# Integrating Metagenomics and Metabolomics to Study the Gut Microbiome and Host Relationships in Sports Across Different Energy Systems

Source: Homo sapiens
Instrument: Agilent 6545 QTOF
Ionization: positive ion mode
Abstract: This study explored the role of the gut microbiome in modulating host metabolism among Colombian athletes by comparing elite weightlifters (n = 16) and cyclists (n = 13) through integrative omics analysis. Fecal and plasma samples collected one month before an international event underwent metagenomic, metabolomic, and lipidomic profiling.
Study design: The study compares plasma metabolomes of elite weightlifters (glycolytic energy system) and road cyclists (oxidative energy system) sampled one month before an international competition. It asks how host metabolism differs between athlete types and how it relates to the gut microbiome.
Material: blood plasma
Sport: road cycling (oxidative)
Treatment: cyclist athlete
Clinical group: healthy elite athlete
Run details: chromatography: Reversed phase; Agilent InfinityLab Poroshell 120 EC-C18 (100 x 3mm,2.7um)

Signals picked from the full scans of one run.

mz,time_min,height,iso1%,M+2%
800.671,17.69,2.9e3,62,-
751.618,17.69,2.1e3,-,-
850.665,17.69,2.0e3,-,-
734.613,17.69,2.0e3,-,-
825.481,17.69,1.9e3,-,-
754.651,17.69,1.8e3,-,-
371.101,17.71,4.4e3,-,-
765.559,17.71,3.9e3,-,-
223.064,17.71,3.4e3,-,-
849.547,17.71,3.2e3,-,-
920.464,17.71,2.9e3,56,-
416.038,17.71,2.8e3,-,-
795.068,17.71,2.7e3,-,-
595.493,17.71,2.6e3,-,-
866.532,17.71,2.4e3,-,-
830.613,17.71,2.3e3,-,-
283.049,17.71,2.2e3,-,-
653.444,17.71,2.1e3,-,-
825.623,17.71,2.1e3,-,-
372.101,17.71,2.1e3,-,-
627.535,17.71,2.0e3,-,-
842.610,17.71,1.7e3,-,-
757.621,17.73,7.2e3,-,-
282.052,17.73,4.6e3,-,-
815.695,17.73,3.6e3,57,-
670.469,17.73,3.3e3,-,-
850.561,17.73,3.3e3,-,-
749.532,17.73,2.1e3,-,-
778.633,17.73,1.8e3,-,-
775.602,17.74,4.2e3,-,-
840.587,17.74,2.8e3,-,-
793.645,17.74,2.3e3,-,-
828.606,17.74,2.3e3,-,-
184.100,17.74,2.2e3,-,-
844.526,17.74,2.1e3,-,-
925.486,17.74,1.9e3,-,-
838.681,17.74,1.9e3,-,-
822.635,17.76,6.9e3,56,-
415.037,17.76,6.5e3,-,-
391.285,17.76,6.4e3,-,-
754.539,17.76,5.6e3,-,-
505.106,17.76,5.6e3,52,-
752.562,17.76,4.9e3,56,-
149.058,17.76,3.4e3,-,-
727.571,17.76,3.0e3,-,-
417.036,17.76,2.6e3,-,-
874.556,17.76,2.2e3,-,-
893.557,17.76,2.1e3,-,-
825.599,17.76,1.9e3,-,-
706.584,17.76,1.8e3,-,-
887.557,17.76,1.5e3,-,-
798.613,17.77,7.8e3,-,-
764.596,17.77,3.7e3,-,-
794.512,17.77,2.8e3,-,-
769.671,17.77,2.6e3,-,-
791.626,17.77,2.3e3,-,-
716.558,17.77,2.2e3,-,-
826.599,17.77,1.9e3,-,-
147.066,17.77,1.8e3,-,-
719.580,17.77,1.8e3,-,-
837.672,17.77,1.8e3,-,-
815.575,17.77,1.5e3,-,-
504.108,17.79,6.9e3,-,-
773.625,17.79,6.2e3,57,-
789.561,17.79,5.3e3,-,-
831.571,17.79,5.2e3,-,-
799.605,17.79,4.4e3,82,-
876.569,17.79,2.8e3,-,-
849.558,17.79,2.5e3,-,-
846.537,17.79,2.2e3,-,-
844.621,17.79,1.5e3,-,-
659.481,17.81,5.2e3,75,-
817.593,17.81,4.6e3,-,-
865.525,17.81,3.2e3,-,-
755.543,17.81,3.1e3,-,-
755.604,17.81,2.9e3,-,-
720.550,17.81,2.8e3,-,-
774.657,17.81,2.8e3,-,-
835.664,17.81,2.5e3,-,-
860.611,17.81,2.0e3,-,-
757.619,17.82,7.2e3,-,-
312.327,17.82,6.8e3,-,-
816.636,17.82,3.1e3,-,-
848.651,17.82,2.2e3,-,-
740.559,17.82,2.0e3,-,-
857.587,17.82,2.0e3,-,-
846.636,17.82,1.8e3,-,-
838.559,17.82,1.5e3,-,-
820.527,17.84,7.6e3,54,-
904.479,17.84,4.3e3,60,-
824.609,17.84,3.5e3,-,-
748.564,17.84,3.0e3,-,-
840.639,17.84,2.9e3,-,-
568.429,17.84,2.6e3,-,-
298.368,17.84,2.3e3,-,-
862.629,17.84,1.9e3,-,-
929.483,17.84,1.6e3,-,-
281.248,17.86,5.1e3,-,-
429.089,17.86,3.7e3,-,-
747.642,17.86,1.8e3,-,-
704.213,17.87,4.4e3,62,-
800.541,17.87,3.9e3,73,-
125.000,17.87,3.8e3,-,-
99.967,17.87,3.3e3,-,-
799.638,17.87,3.2e3,-,-
720.590,17.87,3.0e3,-,-
848.555,17.87,2.9e3,-,-
755.609,17.87,2.4e3,-,-
84.946,17.89,7.3e3,-,-
703.216,17.89,6.0e3,-,-
102.955,17.89,4.7e3,-,-
341.018,17.89,3.0e3,-,-
890.523,17.89,2.9e3,56,-
177.112,17.89,2.5e3,-,-
755.549,17.89,2.3e3,-,-
812.038,17.89,1.9e3,-,-
135.117,17.89,1.9e3,-,-
73.930,17.89,1.9e3,-,-
930.489,17.89,1.8e3,-,-
59.931,17.91,6.2e3,-,-
87.937,17.91,6.2e3,-,-
59.050,17.91,5.1e3,-,-
887.514,17.91,4.1e3,-,-
109.101,17.91,3.1e3,-,-
90.933,17.91,3.0e3,-,-
485.358,17.91,2.5e3,-,-
799.029,17.91,2.3e3,-,-
800.036,17.91,2.3e3,-,-
215.889,17.91,1.9e3,-,-
139.988,17.91,1.7e3,-,-
1012.431,17.91,1.7e3,-,-
717.561,17.91,1.6e3,-,-
745.494,17.91,1.6e3,-,-
75.962,17.92,2.8e3,-,-
91.940,17.92,2.7e3,-,-
1010.428,17.92,2.5e3,-,-
108.943,17.92,2.1e3,-,-
117.091,17.92,1.8e3,-,-
185.078,17.92,1.8e3,-,-
1034.426,17.92,1.8e3,-,-
888.522,17.94,5.6e3,62,-
252.859,17.94,5.4e3,-,-
75.954,17.94,3.5e3,-,-
149.875,17.94,3.2e3,-,-
192.858,17.94,2.6e3,-,-
62.929,17.94,2.4e3,-,-
865.495,17.94,2.1e3,-,-
874.501,17.94,1.8e3,-,-
1009.429,17.94,1.8e3,-,-
887.558,17.94,1.6e3,-,-
250.863,17.96,7.6e3,-,-
886.511,17.96,6.7e3,-,-
93.956,17.96,3.4e3,-,-
801.547,17.96,3.2e3,-,-
326.788,17.96,2.5e3,-,-
151.871,17.96,2.2e3,-,-
813.043,17.96,2.2e3,-,-
706.539,17.96,2.1e3,-,-
166.878,17.96,1.5e3,-,-
118.967,17.97,4.8e3,-,-
133.086,17.97,3.7e3,-,-
86.941,17.97,3.3e3,-,-
873.498,17.97,1.9e3,-,-
254.854,17.97,1.7e3,-,-
867.506,17.97,1.7e3,-,-
150.863,17.97,1.6e3,-,-
1032.427,17.97,1.4e3,-,-
98.971,17.99,5.7e3,-,-
502.330,17.99,3.7e3,-,-
864.493,17.99,3.3e3,-,-
148.868,17.99,2.8e3,-,-
168.873,17.99,2.1e3,-,-
753.575,17.99,1.9e3,-,-
769.671,17.99,1.8e3,-,-
793.640,17.99,1.7e3,-,-
339.164,17.99,1.4e3,-,-
884.499,18.01,6.9e3,60,-
813.548,18.01,2.5e3,-,-
361.167,18.01,1.8e3,-,-
716.560,18.01,1.7e3,-,-
892.521,18.01,1.3e3,-,-
115.964,18.02,3.1e3,-,-
114.956,18.02,2.4e3,-,-
841.490,18.02,2.3e3,-,-
575.505,18.02,2.2e3,-,-
923.487,18.02,1.5e3,-,-
748.523,18.02,1.4e3,-,-
337.167,18.04,3.4e3,-,-
74.938,18.04,3.1e3,-,-
899.497,18.04,2.1e3,-,-
116.982,18.04,1.9e3,-,-
503.335,18.04,1.7e3,-,-
593.478,18.04,1.5e3,-,-
901.505,18.04,1.5e3,-,-
147.116,18.06,1.7e3,-,-
855.578,18.06,1.2e3,-,-
866.500,18.07,2.5e3,-,-
629.381,18.07,2.5e3,-,-
100.976,18.07,2.3e3,-,-
799.559,18.07,1.9e3,-,-
506.362,18.09,2.8e3,-,-
101.960,18.09,2.2e3,-,-
599.505,18.09,1.4e3,-,-
175.148,18.09,1.1e3,-,-
77.039,18.10,1.9e3,-,-
627.536,18.10,1.7e3,-,-
850.542,18.10,1.6e3,-,-
753.561,18.10,1.4e3,-,-
877.483,18.10,1.2e3,-,-
679.482,18.10,1.2e3,-,-
603.537,18.10,1.1e3,-,-
370.356,18.12,4.3e3,-,-
868.510,18.12,2.2e3,-,-
103.955,18.12,2.1e3,-,-
132.102,18.12,1.6e3,-,-
121.101,18.12,1.5e3,-,-
227.202,18.12,1.5e3,-,-
263.237,18.12,1.4e3,-,-
105.070,18.12,1.2e3,-,-
114.091,18.12,1.2e3,-,-
571.429,18.14,4.4e3,44,-
479.333,18.14,3.4e3,-,-
68.982,18.14,2.2e3,-,-
67.999,18.14,2.1e3,-,-
334.171,18.14,1.3e3,-,-
79.938,18.15,3.2e3,-,-
504.345,18.15,2.5e3,-,-
95.085,18.15,1.5e3,-,-
186.918,18.15,1.3e3,-,-
102.092,18.17,2.2e3,-,-
879.490,18.17,1.3e3,-,-
91.931,18.17,1.3e3,-,-
85.958,18.17,1.2e3,-,-
577.520,18.17,1.1e3,-,-
571.931,18.19,3.6e3,-,-
101.949,18.19,2.4e3,-,-
140.951,18.19,2.1e3,-,-
75.936,18.19,1.6e3,-,-
281.248,18.19,1.3e3,-,-
141.113,18.20,1.8e3,-,-
888.535,18.20,1.5e3,-,-
619.490,18.20,1.5e3,-,-
868.538,18.20,1.4e3,-,-
303.218,18.20,1.3e3,-,-
857.493,18.20,1.3e3,-,-
119.086,18.20,1.3e3,-,-
133.930,18.20,1.2e3,-,-
859.533,18.20,1.2e3,-,-
76.943,18.22,2.3e3,-,-
661.530,18.22,1.8e3,41,-
107.086,18.22,1.5e3,-,-
89.906,18.22,1.4e3,-,-
850.469,18.22,1.4e3,-,-
635.457,18.22,1.4e3,-,-
769.558,18.24,1.8e3,-,-
95.951,18.25,1.9e3,-,-
398.763,18.25,1.5e3,-,-
369.372,18.25,1.3e3,-,-
319.195,18.25,1.2e3,-,-
743.605,18.25,1.1e3,-,-
224.128,18.27,4.4e3,-,-
80.940,18.27,3.9e3,-,-
156.890,18.27,2.7e3,-,-
284.295,18.27,2.0e3,-,-
135.926,18.27,1.7e3,-,-
99.935,18.27,1.7e3,-,-
92.904,18.27,1.4e3,-,-
243.884,18.27,1.4e3,-,-
184.885,18.27,1.3e3,-,-
92.948,18.27,1.1e3,-,-
96.938,18.29,3.7e3,-,-
885.441,18.29,1.3e3,-,-
103.944,18.29,1.2e3,-,-
137.964,18.30,2.0e3,-,-
99.925,18.32,3.7e3,-,-
84.938,18.34,3.7e3,-,-
107.049,18.34,2.9e3,-,-
549.417,18.34,2.1e3,46,-
410.763,18.34,1.1e3,-,-
907.436,18.34,1.1e3,-,-
83.930,18.35,2.9e3,-,-
568.428,18.35,2.7e3,48,-
909.444,18.35,1.2e3,-,-
98.951,18.37,2.2e3,-,-
214.917,18.37,1.1e3,-,-
201.865,18.39,1.1e3,-,-
117.935,18.40,6.3e3,-,-
101.940,18.40,2.8e3,-,-
883.436,18.40,1.7e3,50,-
165.055,18.40,1.2e3,-,-
302.037,18.40,1.1e3,-,-
243.006,18.43,2.0e3,-,-
302.020,18.45,5.9e3,29,-
97.076,18.45,1.2e3,-,-
112.100,18.47,3.3e3,-,-
346.009,18.47,2.5e3,-,-
67.935,18.48,3.1e3,-,-
157.006,18.48,1.1e3,-,-
82.944,18.50,1.6e3,-,-
213.889,18.50,1.1e3,-,-
86.939,18.52,1.7e3,-,-
440.959,18.53,1.1e3,-,-
237.870,18.57,1.3e3,-,-
72.984,18.58,1.5e3,-,-
400.936,18.58,1.4e3,-,-
102.947,18.63,2.6e3,-,-
102.013,18.67,1.4e3,-,-
119.089,18.68,1.6e3,-,-
100.944,18.73,1.8e3,-,-
262.856,18.76,1.7e3,-,-
55.942,18.78,1.5e3,-,-
471.794,18.85,1.6e3,32,-
91.948,18.85,1.2e3,-,-
406.791,18.86,1.9e3,-,-
409.789,18.86,1.6e3,-,-
144.867,18.88,2.0e3,-,-
307.799,18.88,1.5e3,-,-
363.812,18.88,1.4e3,-,-
96.961,18.90,2.6e3,-,-
114.948,18.90,1.9e3,-,-
379.833,18.90,1.9e3,-,-
81.947,18.91,1.9e3,-,-
83.940,18.91,1.8e3,-,-
525.715,18.91,1.7e3,36,-
75.954,18.91,1.3e3,-,-
320.793,18.91,1.2e3,-,-
424.831,18.93,2.3e3,-,-
379.784,18.93,2.0e3,-,-
512.822,18.93,1.1e3,-,-
128.951,18.95,7.8e3,-,-
217.860,18.95,2.5e3,-,-
99.976,18.95,2.4e3,-,-
160.862,18.95,1.6e3,-,-
364.791,18.95,1.6e3,-,-
284.808,18.95,1.4e3,-,-
89.966,18.95,1.3e3,-,-
435.719,18.95,1.3e3,-,-
455.787,18.95,1.3e3,-,-
189.866,18.96,1.6e3,-,-
365.791,18.96,1.3e3,-,-
454.786,18.98,2.5e3,-,-
568.643,18.98,1.2e3,-,-
262.858,19.01,1.6e3,-,-
597.645,19.01,1.4e3,-,-
175.869,19.01,1.3e3,-,-
89.950,19.03,2.1e3,-,-
89.959,19.03,1.7e3,-,-
98.951,19.03,1.7e3,-,-
75.973,19.03,1.7e3,-,-
69.934,19.05,3.9e3,-,-
451.789,19.05,3.7e3,20,-
105.945,19.05,2.3e3,-,-
128.963,19.05,1.4e3,-,-
480.716,19.06,2.5e3,-,-
312.802,19.06,1.9e3,-,-
98.972,19.06,1.3e3,-,-
294.792,19.06,1.2e3,-,-
117.946,19.08,1.1e3,-,-
90.957,19.09,4.4e3,-,-
362.793,19.11,1.1e3,-,-
671.644,19.13,1.2e3,-,-
100.932,19.14,3.6e3,-,-
53.939,19.14,1.8e3,-,-
185.926,19.14,1.4e3,-,-
106.954,19.14,1.2e3,-,-
251.810,19.16,2.3e3,-,-
114.948,19.16,1.4e3,-,-
168.925,19.16,1.3e3,-,-
83.930,19.18,1.7e3,-,-
177.884,19.19,1.4e3,-,-
71.962,19.19,1.2e3,-,-
597.641,19.21,1.1e3,-,-
128.963,19.23,1.3e3,-,-
284.807,19.28,1.9e3,-,-
160.882,19.29,1.3e3,-,-
104.948,19.31,1.4e3,-,-
279.805,19.33,1.2e3,-,-
103.940,19.34,3.0e3,-,-
97.008,19.34,1.9e3,-,-
99.967,19.36,7.4e3,-,-
111.969,19.36,1.9e3,-,-
114.965,19.36,1.3e3,-,-
67.998,19.36,1.3e3,-,-
177.864,19.38,4.5e3,-,-
55.943,19.38,2.0e3,-,-
113.975,19.38,1.8e3,-,-
103.955,19.38,1.2e3,-,-
334.786,19.39,1.3e3,-,-
180.887,19.41,2.2e3,-,-
101.949,19.41,1.9e3,-,-
70.958,19.41,1.7e3,-,-
97.970,19.41,1.6e3,-,-
56.943,19.42,5.3e3,-,-
141.959,19.42,1.8e3,-,-
131.974,19.42,1.6e3,-,-
236.877,19.42,1.5e3,-,-
91.955,19.44,4.5e3,-,-
100.948,19.44,4.4e3,-,-
188.877,19.44,2.4e3,-,-
334.836,19.44,2.0e3,-,-
